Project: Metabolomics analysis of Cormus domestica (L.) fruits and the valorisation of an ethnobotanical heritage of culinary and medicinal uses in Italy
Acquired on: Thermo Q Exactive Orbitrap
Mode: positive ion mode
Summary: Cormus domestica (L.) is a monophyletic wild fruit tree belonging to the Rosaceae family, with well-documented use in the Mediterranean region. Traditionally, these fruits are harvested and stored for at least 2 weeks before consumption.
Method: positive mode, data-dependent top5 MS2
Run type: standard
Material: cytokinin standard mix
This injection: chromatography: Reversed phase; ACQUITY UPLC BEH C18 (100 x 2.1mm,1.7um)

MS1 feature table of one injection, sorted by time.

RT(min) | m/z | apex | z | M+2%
6.97 | 122.060 | 2.2e5 | - | -
6.97 | 311.147 | 2.1e5 | - | -
6.97 | 113.071 | 1.4e5 | - | -
6.97 | 267.111 | 1.4e5 | - | -
6.99 | 233.115 | 1.7e5 | - | -
6.99 | 107.028 | 1.2e5 | - | -
7.00 | 253.141 | 1.1e6 | - | -
7.00 | 225.109 | 1.1e6 | - | -
7.00 | 193.120 | 7.7e5 | - | -
7.00 | 302.233 | 4.0e5 | - | -
7.00 | 297.167 | 2.3e5 | - | -
7.01 | 274.201 | 3.9e5 | - | -
7.01 | 231.159 | 3.1e5 | - | -
7.01 | 217.143 | 2.3e5 | - | -
7.01 | 141.127 | 1.9e5 | - | -
7.01 | 277.177 | 1.5e5 | - | -
7.01 | 146.053 | 1.2e5 | - | -
7.03 | 191.104 | 7.4e5 | - | -
7.03 | 329.157 | 3.5e5 | - | -
7.03 | 285.167 | 2.5e5 | - | -
7.03 | 179.107 | 2.2e5 | - | -
7.03 | 152.107 | 2.0e5 | - | -
7.04 | 145.122 | 1.2e6 | - | -
7.04 | 266.196 | 1.1e6 | - | -
7.04 | 237.146 | 9.6e5 | - | -
7.04 | 305.068 | 7.7e5 | - | -
7.04 | 163.133 | 5.9e5 | - | -
7.04 | 149.081 | 5.6e5 | - | -
7.04 | 155.047 | 4.1e5 | - | -
7.04 | 149.018 | 2.0e5 | - | -
7.04 | 267.039 | 1.7e5 | - | -
7.04 | 133.065 | 1.6e5 | - | -
7.04 | 132.065 | 1.6e5 | - | -
7.04 | 297.279 | 1.4e5 | - | -
7.05 | 98.984 | 1.4e6 | - | -
7.05 | 280.212 | 8.9e5 | - | -
7.05 | 313.062 | 7.3e5 | - | -
7.05 | 248.185 | 6.5e5 | - | -
7.05 | 273.118 | 6.3e5 | - | -
7.05 | 137.980 | 5.5e5 | - | -
7.05 | 131.010 | 2.3e5 | - | -
7.05 | 214.988 | 2.2e5 | - | -
7.05 | 414.270 | 2.0e5 | - | -
7.05 | 275.162 | 1.7e5 | - | -
7.05 | 190.039 | 1.7e5 | - | -
7.05 | 121.966 | 1.6e5 | - | -
7.05 | 246.944 | 1.5e5 | - | -
7.05 | 262.916 | 1.3e5 | - | -
7.07 | 211.109 | 1.2e6 | - | -
7.07 | 97.101 | 3.5e5 | - | -
7.07 | 113.096 | 2.1e5 | - | -
7.07 | 88.084 | 1.9e5 | - | -
7.07 | 153.054 | 1.6e5 | - | -
7.07 | 131.070 | 1.6e5 | - | -
7.08 | 143.107 | 7.7e5 | - | -
7.08 | 219.135 | 4.5e5 | - | -
7.08 | 148.976 | 2.1e5 | - | -
7.08 | 255.073 | 1.9e5 | - | -
7.08 | 111.117 | 1.7e5 | - | -
7.08 | 165.127 | 1.6e5 | - | -
7.09 | 177.088 | 1.4e6 | - | -
7.09 | 205.158 | 2.3e5 | - | -
7.11 | 233.115 | 5.1e5 | - | -
7.11 | 305.172 | 2.9e5 | - | -
7.12 | 321.167 | 2.2e5 | - | -
7.12 | 167.143 | 1.6e5 | - | -
7.12 | 175.060 | 1.6e5 | - | -
7.13 | 297.168 | 1.7e5 | - | -
7.13 | 167.067 | 1.6e5 | - | -
7.15 | 215.052 | 2.0e5 | - | -
7.16 | 265.177 | 4.2e5 | - | -
7.16 | 230.175 | 3.0e5 | - | -
7.16 | 123.100 | 1.8e5 | - | -
7.16 | 141.071 | 1.3e5 | - | -
7.18 | 217.120 | 6.8e5 | - | -
7.18 | 104.107 | 1.9e5 | - | -
7.18 | 149.007 | 1.7e5 | - | -
7.18 | 257.042 | 1.4e5 | - | -
7.19 | 211.130 | 7.2e5 | - | -
7.19 | 127.075 | 3.5e5 | - | -
7.19 | 159.117 | 3.1e5 | - | -
7.19 | 115.112 | 1.6e5 | - | -
7.19 | 118.982 | 1.5e5 | - | -
7.20 | 123.080 | 1.5e6 | - | -
7.20 | 315.178 | 6.6e5 | - | -
7.20 | 135.044 | 1.4e5 | - | -
7.22 | 239.164 | 1.2e6 | - | -
7.22 | 300.217 | 2.7e5 | - | -
7.22 | 202.180 | 1.7e5 | - | -
7.22 | 103.955 | 1.7e5 | - | -
7.22 | 227.164 | 1.7e5 | - | -
7.22 | 119.089 | 1.6e5 | - | -
7.22 | 107.028 | 1.3e5 | - | -
7.23 | 277.141 | 1.5e6 | - | -
7.23 | 125.096 | 1.1e6 | - | -
7.23 | 247.091 | 5.8e5 | - | -
7.23 | 220.154 | 4.0e5 | - | -
7.23 | 178.159 | 3.0e5 | - | -
7.23 | 175.988 | 1.8e5 | - | -
7.23 | 129.959 | 1.7e5 | - | -
7.23 | 146.154 | 1.6e5 | - | -
7.23 | 96.953 | 1.3e5 | - | -
7.26 | 162.992 | 1.6e6 | - | -
7.26 | 235.169 | 5.9e5 | - | -
7.26 | 242.071 | 1.9e5 | - | -
7.26 | 179.107 | 1.3e5 | - | -
7.27 | 249.045 | 2.1e5 | - | -
7.27 | 129.066 | 1.7e5 | - | -
7.27 | 201.110 | 1.4e5 | - | -
7.27 | 88.084 | 1.3e5 | - | -
7.28 | 209.151 | 1.3e6 | - | -
7.28 | 151.148 | 5.1e5 | - | -
7.28 | 169.159 | 3.7e5 | - | -
7.28 | 141.127 | 3.2e5 | - | -
7.30 | 166.120 | 2.5e5 | - | -
7.30 | 297.131 | 2.2e5 | - | -
7.30 | 100.932 | 1.5e5 | - | -
7.31 | 144.138 | 1.5e6 | - | -
7.31 | 257.115 | 2.9e5 | - | -
7.31 | 186.149 | 2.6e5 | - | -
7.31 | 180.979 | 2.6e5 | - | -
7.31 | 124.097 | 2.1e5 | - | -
7.31 | 311.147 | 2.0e5 | - | -
7.31 | 160.990 | 1.7e5 | - | -
7.31 | 133.049 | 1.4e5 | - | -
7.32 | 176.914 | 1.5e5 | - | -
7.32 | 162.907 | 1.2e5 | - | -
7.34 | 214.216 | 6.0e5 | - | -
7.34 | 133.101 | 4.9e5 | - | -
7.34 | 230.175 | 3.7e5 | - | -
7.34 | 247.130 | 2.2e5 | - | -
7.34 | 127.050 | 1.7e5 | - | -
7.34 | 163.050 | 1.2e5 | - | -
7.35 | 215.164 | 4.1e5 | - | -
7.35 | 212.164 | 2.9e5 | - | -
7.35 | 200.164 | 2.8e5 | - | -
7.35 | 224.134 | 2.1e5 | - | -
7.35 | 225.148 | 2.0e5 | - | -
7.35 | 265.105 | 1.9e5 | - | -
7.37 | 199.094 | 1.6e5 | - | -
7.38 | 199.133 | 1.6e5 | - | -
7.39 | 200.093 | 6.2e5 | - | -
7.39 | 307.151 | 3.7e5 | - | -
7.39 | 127.075 | 3.6e5 | - | -
7.39 | 246.898 | 1.4e5 | - | -
7.39 | 120.020 | 1.4e5 | - | -
7.41 | 384.295 | 2.7e5 | - | -
7.41 | 214.180 | 2.1e5 | - | -
7.41 | 111.117 | 1.7e5 | - | -
7.41 | 100.932 | 1.4e5 | - | -
7.42 | 191.143 | 1.7e5 | - | -
7.42 | 152.071 | 1.6e5 | - | -
7.42 | 202.180 | 1.4e5 | - | -
7.43 | 203.128 | 1.1e6 | - | -
7.43 | 367.269 | 4.0e5 | - | -
7.43 | 313.162 | 2.6e5 | - | -
7.43 | 299.147 | 1.7e5 | - | -
7.43 | 239.149 | 1.6e5 | - | -
7.43 | 183.026 | 1.6e5 | - | -
7.43 | 141.071 | 1.6e5 | - | -
7.43 | 267.110 | 1.4e5 | - | -
7.45 | 389.251 | 1.5e6 | 1 | -
7.45 | 192.138 | 1.4e6 | - | -
7.45 | 115.112 | 1.0e6 | - | -
7.45 | 229.120 | 5.0e5 | - | -
7.45 | 173.154 | 4.7e5 | - | -
7.45 | 323.183 | 4.1e5 | - | -
7.45 | 149.018 | 2.4e5 | - | -
7.45 | 113.071 | 1.6e5 | - | -
7.45 | 201.073 | 1.5e5 | - | -
7.45 | 215.052 | 1.3e5 | - | -
7.46 | 139.112 | 1.2e6 | - | -
7.46 | 157.122 | 1.0e6 | - | -
7.46 | 261.110 | 4.7e5 | - | -
7.46 | 246.170 | 4.5e5 | - | -
7.46 | 192.174 | 4.3e5 | - | -
7.46 | 176.023 | 1.3e5 | - | -
7.47 | 163.112 | 5.6e5 | - | -
7.47 | 205.159 | 2.2e5 | - | -
7.49 | 295.152 | 8.7e5 | - | -
7.49 | 293.136 | 5.4e5 | - | -
7.49 | 159.117 | 2.0e5 | - | -
7.50 | 281.136 | 1.2e6 | - | -
7.50 | 199.011 | 1.6e5 | - | -
7.51 | 221.151 | 1.1e6 | - | -
7.51 | 199.169 | 9.8e5 | - | -
7.51 | 269.136 | 6.6e5 | - | -
7.51 | 193.159 | 1.9e5 | - | -
7.51 | 129.959 | 1.7e5 | - | -
7.51 | 89.115 | 1.7e5 | - | -
7.51 | 138.091 | 1.3e5 | - | -
7.53 | 116.990 | 2.3e5 | - | -
7.53 | 149.007 | 2.1e5 | - | -
7.54 | 201.148 | 5.3e5 | - | -
7.54 | 307.188 | 2.0e5 | - | -
7.54 | 269.174 | 1.9e5 | - | -
7.54 | 311.146 | 1.5e5 | - | -
7.56 | 187.133 | 8.1e5 | - | -
7.56 | 172.133 | 4.8e5 | - | -
7.56 | 176.914 | 1.4e5 | - | -
